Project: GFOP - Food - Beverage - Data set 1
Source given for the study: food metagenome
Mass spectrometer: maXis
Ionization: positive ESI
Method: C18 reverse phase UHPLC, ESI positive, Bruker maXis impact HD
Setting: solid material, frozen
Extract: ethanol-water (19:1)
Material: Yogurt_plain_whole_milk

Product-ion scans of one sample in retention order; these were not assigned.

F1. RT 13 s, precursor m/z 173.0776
84.9606 100
102.9703 13
88.9520 11
92.9500 6
141.9678 6
120.9788 4

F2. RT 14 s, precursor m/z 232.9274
98.9755 100
110.9751 53
158.9962 43
97.0285 42
128.9854 38
143.0011 35
191.0385 32
219.0152 29
177.0052 28
116.9860 25
124.9896 25
140.9840 24
119.0171 23
201.0056 20
161.0131 20
146.9939 18
128.0230 18
170.9957 18
189.0062 17
182.9964 15
110.0124 14
84.9607 10
134.9951 10
109.0285 10
152.9854 9
112.9894 9
152.0231 9
153.0305 8
127.0383 8
182.0333 7
138.0269 7
149.0290 7
140.0235 7
154.9995 7
200.0426 7
144.9805 6

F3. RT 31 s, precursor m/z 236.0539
146.0592 100
118.0643 41
174.0535 40
136.0749 31
120.0443 18
132.0431 18
147.0636 13
150.0542 9
148.0387 7
98.9759 7
94.0665 6
191.0389 6
104.0497 6
119.0158 6
219.0167 6
110.9748 6
91.0565 5
152.9873 5

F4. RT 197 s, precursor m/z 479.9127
86.0969 100
110.0715 94
129.1023 88
209.0909 59
226.1185 41
184.1068 35
342.1283 34
199.1076 27
243.1459 23
227.1024 21
398.2025 21
223.1534 21
183.1122 19
471.1730 19
139.0859 18
84.0826 17
239.1122 14
261.1436 12
245.0763 11
126.0545 11
198.1237 11
443.1732 10
211.1146 10
339.2054 10
296.1214 9
210.0930 9
251.1503 9
399.2093 9
199.1788 8
162.0974 8
167.0887 8
130.1053 8
70.0671 8
148.0601 8
346.1223 8
111.0705 8

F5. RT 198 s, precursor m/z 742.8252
617.3055 100
407.1725 46
618.3101 30
369.1404 26
611.2436 23
483.1834 21
500.2113 16
367.2482 16
243.1037 16
408.1751 15
723.2541 15
740.2849 15
101.0714 14
612.2408 13
438.1579 11
241.0790 11
466.1656 10
195.0769 9
619.3051 8
594.2147 8
455.1875 8
622.0169 8
226.0824 8
350.2188 7
599.2985 7
258.1141 7
390.1404 7
183.1495 7
354.1404 7
84.0471 7
351.1263 7
370.1507 7
225.0952 6
372.1519 6
600.2875 6
251.0684 6

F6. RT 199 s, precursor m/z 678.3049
488.2641 100
278.1273 40
369.1408 26
616.3234 24
241.0822 23
611.2454 22
489.2701 19
101.0705 15
258.1052 14
483.1866 13
367.2432 13
84.0456 11
471.2416 10
500.2111 9
617.3242 9
243.1064 9
490.2634 8
354.1392 8
213.0853 8
183.1482 8
612.2420 8
386.1632 8
501.2058 7
226.0901 7
351.1318 7
466.1522 7
337.1140 7
195.0744 7
438.1572 7
420.1543 7
449.1339 6
385.2616 6
448.1490 6
391.2133 6
355.1184 6
370.1425 5

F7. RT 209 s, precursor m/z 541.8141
244.1271 100
147.0757 34
216.1346 18
530.2942 15
245.1315 14
216.0978 13
129.1018 11
227.1032 10
70.0669 8
512.2836 6
130.0485 6
303.1330 5
531.3002 5
181.0572 4
198.1223 4
431.2294 4
183.1453 4
428.2877 4
327.1656 4
513.2883 4
211.1446 3
138.1278 3
198.0842 3
285.1232 3
171.0744 3
503.2957 3
265.1428 3
300.1783 3
320.1519 3
485.2752 3
226.1204 3
315.2031 3
185.1613 3

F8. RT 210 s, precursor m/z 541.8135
244.1278 100
147.0752 36
530.2933 16
216.0971 16
216.1371 14
245.1310 12
129.1011 11
227.1024 8
303.1296 7
130.0522 5
198.1221 5
512.2811 5
70.0654 5
502.2996 5
315.2039 5
513.2763 5
84.0809 4
181.0559 4
356.7190 4
431.2259 4
105.0628 4
169.1322 4
528.2709 4
344.1875 4
183.1498 3
428.2836 3
130.1045 3
414.1930 3

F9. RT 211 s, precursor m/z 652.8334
553.2857 100
200.1033 65
183.0762 58
553.7856 42
314.1337 28
171.1119 27
554.2853 23
175.1175 19
166.0499 18
199.1089 13
89.0692 13
155.0773 11
172.1092 11
101.0722 9
70.0673 8
130.0478 8
554.7946 8
276.1347 7
84.0452 7
385.1696 7
608.8087 7
217.0833 7
271.1747 7
287.1350 7
435.2761 6
634.3780 6
199.0713 6
434.2014 6
248.1366 6
544.7817 6
201.0982 6
418.2331 6
451.2303 5
358.1753 5
181.0968 5
634.3456 5

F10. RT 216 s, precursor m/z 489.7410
187.1043 100
142.0836 32
382.6952 30
70.0656 17
383.1938 13
136.0718 12
326.1522 10
188.1050 9
127.0826 9
129.0997 8
356.1518 8
269.1207 8
185.0900 7
217.0795 6
189.0826 6
157.0902 6
451.2539 6
217.1287 5
373.1770 5
170.0780 5
275.1450 5
226.1108 5
251.1093 5
435.2466 4
215.0968 4
169.0925 4
84.0777 4
295.1550 4
345.1740 4
470.2262 4
115.0842 4
453.2017 4
467.2132 4
86.0968 4
286.1335 4
321.1569 4

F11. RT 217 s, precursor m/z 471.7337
136.0738 100
227.1115 67
132.1009 36
244.1391 32
407.2005 25
143.1150 22
189.1199 17
379.2041 16
86.0965 16
260.1094 12
311.0783 11
157.0959 10
202.1180 10
137.0767 9
390.1715 8
209.1019 7
320.1586 7
185.0958 7
156.0733 7
228.1132 7
223.1086 6
245.1404 6
330.1386 6
273.1366 5
91.0427 5
408.2051 5
115.0846 5
119.0470 5
108.0443 5
261.1187 5
362.1764 5
233.1224 4
353.0881 4
87.1028 4
365.1802 4
153.0389 4

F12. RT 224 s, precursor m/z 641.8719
244.1282 100
147.0748 14
245.1317 13
173.1277 8
201.1214 7
130.0490 6
227.1038 6
216.0948 6
398.1974 5
171.0763 4
503.2474 4
148.0752 3
288.1548 3
